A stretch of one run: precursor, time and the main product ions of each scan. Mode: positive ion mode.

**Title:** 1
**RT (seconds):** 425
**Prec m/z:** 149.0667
# peak_mz	RelativeIntensity
77.043	28
95.054	36
105.040	100
106.049	5
149.068	14
//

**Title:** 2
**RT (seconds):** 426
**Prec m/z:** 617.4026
# peak_mz	RelativeIntensity
89.064	3
121.070	3
133.092	5
177.120	2
247.218	3
319.239	100
320.243	19
321.245	3
540.031	2
614.390	7
614.891	5
615.395	3
617.399	39
//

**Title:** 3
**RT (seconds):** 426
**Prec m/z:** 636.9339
# peak_mz	RelativeIntensity
89.065	24
121.070	16
133.092	47
144.086	10
147.087	11
165.099	10
177.120	22
247.218	26
291.245	20
337.120	100
338.123	43
451.252	10
633.452	16
634.453	10
//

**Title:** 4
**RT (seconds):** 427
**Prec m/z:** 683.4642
# peak_mz	RelativeIntensity
89.065	2
133.092	4
144.086	1
177.121	2
247.219	2
337.121	3
338.125	2
341.282	2
365.153	6
366.159	7
369.192	4
680.437	2
680.938	2
683.467	100
//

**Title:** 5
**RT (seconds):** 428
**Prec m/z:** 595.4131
# peak_mz	RelativeIntensity
89.065	3
121.072	2
133.094	5
149.069	4
163.085	3
165.102	1
177.122	3
247.220	1
279.247	2
297.257	1
592.386	3
592.886	2
593.387	2
595.414	100
//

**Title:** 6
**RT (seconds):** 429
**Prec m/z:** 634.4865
# peak_mz	RelativeIntensity
89.065	39
121.072	25
133.094	66
147.088	15
165.102	22
177.123	35
209.129	13
247.220	53
291.249	53
292.253	13
337.124	100
338.128	23
371.232	14
617.459	15
//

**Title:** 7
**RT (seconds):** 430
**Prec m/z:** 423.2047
# peak_mz	RelativeIntensity
105.040	2
133.095	1
153.008	1
163.067	1
163.085	2
181.003	3
243.118	1
301.159	35
302.163	6
353.223	3
371.233	3
420.306	22
421.306	5
423.204	100
//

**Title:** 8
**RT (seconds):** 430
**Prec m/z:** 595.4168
# peak_mz	RelativeIntensity
89.065	6
105.039	2
121.072	3
133.095	6
144.085	2
149.069	12
163.086	17
177.124	4
261.238	2
297.263	2
592.382	3
592.889	2
593.400	3
595.417	100
//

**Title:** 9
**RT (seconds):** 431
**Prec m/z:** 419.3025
# peak_mz	RelativeIntensity
105.040	9
142.070	1
155.078	1
163.086	17
164.088	3
171.076	1
293.153	3
294.159	1
301.159	6
333.184	1
353.220	2
371.236	3
419.303	100
//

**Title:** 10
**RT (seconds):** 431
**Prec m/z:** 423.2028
# peak_mz	RelativeIntensity
89.066	1
105.040	2
153.006	1
163.061	2
163.085	2
181.002	2
243.114	1
301.159	31
302.163	6
353.221	5
371.231	8
420.305	22
421.306	6
423.203	100
//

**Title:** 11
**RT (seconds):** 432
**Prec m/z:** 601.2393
# peak_mz	RelativeIntensity
89.065	2
133.094	2
163.085	1
177.121	1
233.092	20
234.095	2
261.125	1
365.157	1
381.116	26
382.120	5
479.196	4
480.197	1
599.391	2
601.239	100
//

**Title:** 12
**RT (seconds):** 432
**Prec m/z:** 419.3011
# peak_mz	RelativeIntensity
89.066	2
105.039	7
133.093	1
141.027	4
151.013	2
163.085	11
169.022	4
187.034	4
293.154	3
301.161	4
335.209	1
353.221	3
371.237	3
419.301	100
//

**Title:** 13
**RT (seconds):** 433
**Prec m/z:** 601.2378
# peak_mz	RelativeIntensity
89.065	2
133.094	2
149.069	1
163.084	1
233.092	17
234.094	3
261.124	2
365.158	2
381.117	20
382.119	5
479.194	14
480.198	4
599.393	2
601.238	100
//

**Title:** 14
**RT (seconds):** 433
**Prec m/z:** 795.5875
# peak_mz	RelativeIntensity
89.066	1
133.094	2
177.123	1
792.642	1
793.524	1
793.571	1
794.021	1
795.589	100
//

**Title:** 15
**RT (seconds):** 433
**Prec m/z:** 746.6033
# peak_mz	RelativeIntensity
85.107	7
89.065	41
113.139	7
117.097	11
131.078	5
133.094	100
134.097	8
177.122	52
221.151	18
271.281	7
315.308	11
729.580	26
730.577	11
746.604	57
//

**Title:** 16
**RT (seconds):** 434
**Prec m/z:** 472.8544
# peak_mz	RelativeIntensity
89.065	88
133.094	100
144.086	30
166.099	18
177.124	58
207.065	23
221.056	46
239.069	63
251.067	24
251.095	32
295.131	27
427.345	18
450.307	42
471.348	28
//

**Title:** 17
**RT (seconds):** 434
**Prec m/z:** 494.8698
# peak_mz	RelativeIntensity
71.090	18
89.065	91
102.072	23
121.071	18
133.094	100
144.084	33
166.103	21
177.122	66
221.152	29
241.231	17
251.097	23
492.329	47
492.826	17
493.271	44
//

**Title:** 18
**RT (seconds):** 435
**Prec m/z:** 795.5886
# peak_mz	RelativeIntensity
89.065	1
133.092	2
177.122	1
792.635	1
793.520	1
793.573	1
795.588	100
//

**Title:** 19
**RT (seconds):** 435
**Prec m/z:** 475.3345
# peak_mz	RelativeIntensity
85.106	3
89.064	8
133.093	7
142.095	5
154.094	7
177.122	6
207.065	3
251.068	3
251.095	3
277.107	2
472.325	32
472.825	21
473.371	100
475.334	80
//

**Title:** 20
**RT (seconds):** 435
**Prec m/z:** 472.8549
# peak_mz	RelativeIntensity
89.065	67
133.094	100
142.093	55
151.082	24
154.096	73
177.122	39
207.066	29
221.056	70
239.069	80
251.069	30
251.093	27
277.114	29
450.315	25
471.350	35
//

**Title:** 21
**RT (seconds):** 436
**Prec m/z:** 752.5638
# peak_mz	RelativeIntensity
749.493	2
749.544	2
752.563	100
//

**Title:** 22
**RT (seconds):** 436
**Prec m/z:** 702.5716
# peak_mz	RelativeIntensity
85.106	14
89.065	52
99.122	7
113.138	8
133.093	100
134.096	9
177.121	56
221.148	12
315.304	7
365.156	17
503.329	8
685.542	29
686.546	10
702.570	45
//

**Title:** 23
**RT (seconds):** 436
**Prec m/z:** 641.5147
# peak_mz	RelativeIntensity
85.105	14
89.064	69
113.138	8
121.072	8
127.155	9
133.093	100
134.096	7
149.068	7
177.121	49
221.149	13
261.235	12
305.264	9
639.434	58
639.917	13
//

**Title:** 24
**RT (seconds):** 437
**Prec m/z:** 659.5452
# peak_mz	RelativeIntensity
85.106	11
89.065	50
113.138	8
133.093	100
134.097	8
142.093	13
154.094	30
177.121	55
221.149	11
459.302	13
482.409	13
641.514	31
642.518	10
659.547	11
//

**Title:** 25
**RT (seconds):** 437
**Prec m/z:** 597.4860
# peak_mz	RelativeIntensity
85.105	16
89.064	52
113.138	8
133.093	100
149.067	19
163.084	15
177.121	39
221.148	12
233.089	15
261.234	9
381.114	25
479.191	11
595.408	69
595.887	14
//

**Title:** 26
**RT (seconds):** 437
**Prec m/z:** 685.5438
# peak_mz	RelativeIntensity
85.106	17
89.064	52
99.122	7
113.138	7
117.099	7
131.076	7
133.093	100
134.097	5
175.105	6
177.121	41
221.150	13
682.472	5
683.458	23
683.944	11
//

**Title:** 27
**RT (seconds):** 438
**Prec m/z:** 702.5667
# peak_mz	RelativeIntensity
71.089	9
85.106	14
89.064	56
117.096	8
127.153	10
133.092	100
177.120	52
221.149	12
315.303	11
365.152	9
503.328	10
685.540	28
686.543	8
702.567	44
//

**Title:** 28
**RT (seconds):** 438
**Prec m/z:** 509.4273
# peak_mz	RelativeIntensity
71.091	11
85.105	27
89.064	58
95.091	7
97.106	5
125.101	7
133.092	88
177.120	25
289.170	6
327.218	6
333.205	6
340.233	7
415.199	5
507.351	100
//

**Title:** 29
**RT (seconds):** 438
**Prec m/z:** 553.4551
# peak_mz	RelativeIntensity
71.090	9
85.106	20
89.064	65
111.122	6
133.092	100
134.099	7
177.120	35
183.220	5
221.148	9
289.170	7
327.216	6
340.233	6
371.241	6
551.375	50
//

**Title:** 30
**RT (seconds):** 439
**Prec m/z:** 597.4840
# peak_mz	RelativeIntensity
71.089	9
85.106	15
89.064	72
113.139	7
133.092	100
134.096	7
149.066	11
163.084	11
177.120	44
178.124	6
221.147	14
381.114	13
415.273	8
595.404	22
//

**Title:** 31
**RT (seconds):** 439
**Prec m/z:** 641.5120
# peak_mz	RelativeIntensity
85.106	7
89.064	60
99.122	6
117.095	7
127.154	7
131.077	6
133.092	100
134.094	7
177.120	42
178.123	6
221.148	8
271.276	6
627.493	6
639.424	18
//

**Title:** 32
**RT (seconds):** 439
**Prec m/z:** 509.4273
# peak_mz	RelativeIntensity
71.090	13
85.106	32
87.048	7
89.064	97
117.096	7
133.092	100
177.120	41
283.188	7
289.175	12
327.218	11
333.205	12
377.226	7
475.296	7
507.350	57
//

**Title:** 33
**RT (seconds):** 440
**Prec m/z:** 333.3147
# peak_mz	RelativeIntensity
71.090	7
85.106	7
89.065	8
95.055	4
105.038	38
133.090	7
149.066	100
150.071	15
151.104	8
215.028	6
277.109	4
//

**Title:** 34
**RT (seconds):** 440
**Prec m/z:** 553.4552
# peak_mz	RelativeIntensity
71.091	8
85.105	19
89.064	73
99.123	6
111.120	5
117.096	6
133.092	100
134.096	7
177.120	42
221.148	5
340.236	4
371.242	9
539.442	5
551.378	20
//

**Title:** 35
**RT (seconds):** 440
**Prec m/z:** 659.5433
# peak_mz	RelativeIntensity
85.106	10
89.064	45
113.138	8
127.154	9
133.092	100
177.120	53
183.220	10
221.149	13
271.276	8
315.304	8
459.301	12
641.511	27
642.516	10
659.540	11
//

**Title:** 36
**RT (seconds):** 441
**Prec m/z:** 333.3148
# peak_mz	RelativeIntensity
71.089	13
85.105	21
89.064	20
105.038	32
106.041	6
119.093	4
147.055	4
149.067	100
150.070	8
151.103	12
197.021	4
215.031	5
327.201	4
331.222	6
//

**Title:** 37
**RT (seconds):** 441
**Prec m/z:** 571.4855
# peak_mz	RelativeIntensity
71.090	8
85.106	16
89.064	54
113.137	6
133.092	100
134.096	8
177.120	45
183.219	6
221.149	12
271.275	8
315.302	6
371.243	20
553.455	29
554.463	8
//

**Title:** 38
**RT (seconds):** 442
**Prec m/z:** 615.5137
# peak_mz	RelativeIntensity
85.105	14
89.064	49
127.153	8
133.092	100
177.120	47
183.219	10
221.148	11
227.247	7
271.275	9
315.303	7
415.272	14
597.482	27
598.488	10
615.515	7
//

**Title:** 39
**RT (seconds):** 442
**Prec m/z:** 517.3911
# peak_mz	RelativeIntensity
89.065	1
133.093	2
296.202	1
515.343	1
517.394	100
//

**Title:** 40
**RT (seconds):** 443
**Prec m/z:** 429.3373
# peak_mz	RelativeIntensity
89.065	2
133.091	1
177.120	1
207.063	1
233.081	1
251.089	1
277.110	1
321.136	1
406.275	1
429.338	100
//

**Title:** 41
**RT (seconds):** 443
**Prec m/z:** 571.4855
# peak_mz	RelativeIntensity
71.090	7
85.105	13
89.064	58
113.137	8
127.153	9
133.092	100
134.095	10
177.121	54
183.218	8
221.147	8
271.274	6
371.245	26
553.456	23
554.457	9
//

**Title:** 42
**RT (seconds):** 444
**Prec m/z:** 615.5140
# peak_mz	RelativeIntensity
85.106	12
89.064	54
113.138	9
127.154	8
133.092	100
177.120	49
178.124	6
183.219	14
221.148	11
315.303	6
415.272	17
597.485	25
598.487	8
615.513	6
//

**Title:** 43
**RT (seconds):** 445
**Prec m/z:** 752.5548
# peak_mz	RelativeIntensity
751.552	100
752.555	38
//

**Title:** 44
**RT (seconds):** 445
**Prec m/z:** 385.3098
# peak_mz	RelativeIntensity
89.064	2
163.034	3
183.088	3
189.051	2
207.062	11
233.079	5
251.092	14
277.109	10
303.127	3
321.137	4
362.250	7
362.748	5
365.167	2
385.309	100
//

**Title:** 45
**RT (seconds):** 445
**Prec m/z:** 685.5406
# peak_mz	RelativeIntensity
85.105	11
87.047	6
89.064	58
113.139	8
117.096	10
127.155	6
133.092	100
177.121	58
178.122	6
183.220	12
221.148	8
271.276	8
315.305	9
355.300	8
//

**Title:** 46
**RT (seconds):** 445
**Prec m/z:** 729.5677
# peak_mz	RelativeIntensity
85.106	9
89.064	56
99.122	7
113.139	5
117.096	12
127.155	6
133.092	100
134.096	10
177.120	55
183.219	18
221.147	12
271.278	5
315.305	7
695.435	10
//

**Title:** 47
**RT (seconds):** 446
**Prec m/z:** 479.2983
# peak_mz	RelativeIntensity
89.064	5
133.092	7
137.006	48
147.027	5
155.017	3
191.019	17
193.072	5
201.004	10
219.015	100
220.019	9
237.027	10
275.080	6
293.092	9
349.157	7
//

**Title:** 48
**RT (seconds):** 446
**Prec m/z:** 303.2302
# peak_mz	RelativeIntensity
71.017	22
89.028	100
90.032	3
99.012	4
117.025	3
145.092	23
//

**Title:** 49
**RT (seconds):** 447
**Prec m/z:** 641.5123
# peak_mz	RelativeIntensity
85.106	6
89.064	37
113.138	4
133.092	55
134.095	5
177.120	23
183.220	8
221.148	5
325.213	100
326.216	19
337.120	72
338.123	17
355.233	5
639.442	6
//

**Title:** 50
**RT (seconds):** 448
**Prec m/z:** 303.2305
# peak_mz	RelativeIntensity
71.017	23
89.028	100
90.032	3
99.013	6
117.023	3
145.092	16
155.078	3
179.009	3
249.049	2
//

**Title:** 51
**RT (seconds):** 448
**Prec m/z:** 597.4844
# peak_mz	RelativeIntensity
71.089	8
85.105	13
89.064	63
113.137	7
117.096	7
133.092	100
177.121	45
183.219	12
221.148	6
274.052	6
358.147	6
384.263	24
384.763	11
415.271	6
//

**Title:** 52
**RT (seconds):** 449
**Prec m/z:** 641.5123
# peak_mz	RelativeIntensity
85.106	13
89.064	64
99.121	8
127.153	8
133.092	100
134.096	8
177.121	56
178.124	7
183.220	20
325.214	72
326.216	15
337.119	42
428.292	49
428.792	20
//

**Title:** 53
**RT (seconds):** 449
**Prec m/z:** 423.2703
# peak_mz	RelativeIntensity
134.991	13
153.002	46
162.987	36
180.998	100
182.002	5
199.010	15
237.063	4
//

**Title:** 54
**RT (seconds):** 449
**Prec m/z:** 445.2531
# peak_mz	RelativeIntensity
177.037	4
179.077	18
217.984	2
259.046	14
277.058	2
287.115	3
315.112	18
333.123	11
343.180	4
371.177	4
389.188	24
390.192	5
443.355	100
445.253	52
//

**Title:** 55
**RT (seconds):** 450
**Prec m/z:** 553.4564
# peak_mz	RelativeIntensity
71.090	9
85.106	20
89.064	72
127.155	8
133.092	100
177.121	38
180.999	8
183.220	12
221.149	6
327.216	7
340.235	59
340.738	28
341.239	8
371.245	6
//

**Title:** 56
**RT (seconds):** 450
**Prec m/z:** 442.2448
# peak_mz	RelativeIntensity
153.002	13
162.987	12
177.037	17
179.076	68
180.998	58
199.010	11
217.984	15
259.046	57
287.116	18
315.112	68
333.123	44
343.182	20
371.176	15
389.188	100
//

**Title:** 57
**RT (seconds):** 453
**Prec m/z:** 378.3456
# peak_mz	RelativeIntensity
69.073	4
71.089	17
85.105	29
89.064	100
90.066	4
107.073	4
133.091	40
134.978	4
143.091	5
145.107	5
151.104	14
157.106	5
177.118	9
195.130	30
//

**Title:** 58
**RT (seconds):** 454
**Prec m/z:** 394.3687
# peak_mz	RelativeIntensity
71.089	22
85.105	34
89.064	100
90.068	6
95.087	6
107.074	6
113.138	6
133.092	85
134.094	7
151.103	19
177.119	25
183.217	7
195.131	75
377.343	9
//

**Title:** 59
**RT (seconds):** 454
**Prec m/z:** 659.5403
# peak_mz	RelativeIntensity
85.106	10
89.064	57
117.096	8
133.092	100
134.095	8
177.120	56
183.219	24
221.148	14
271.275	9
315.303	10
459.300	14
641.509	25
642.514	9
659.540	8
//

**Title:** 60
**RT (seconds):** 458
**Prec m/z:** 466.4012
# peak_mz	RelativeIntensity
71.088	7
85.105	22
89.063	100
90.065	7
113.137	6
133.091	80
134.095	6
177.121	23
180.998	17
183.219	12
239.160	6
252.175	6
283.187	14
296.199	7
//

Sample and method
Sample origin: Homo sapiens
MS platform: maXis
Preparation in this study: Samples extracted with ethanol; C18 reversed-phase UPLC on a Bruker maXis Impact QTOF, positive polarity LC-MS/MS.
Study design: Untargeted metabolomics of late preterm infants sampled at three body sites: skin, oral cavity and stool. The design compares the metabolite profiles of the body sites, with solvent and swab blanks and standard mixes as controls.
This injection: material: oral cavity swab; clinical group: healthy late preterm infant; method: C18 RP-UPLC maXis Impact positive mode
Keywords: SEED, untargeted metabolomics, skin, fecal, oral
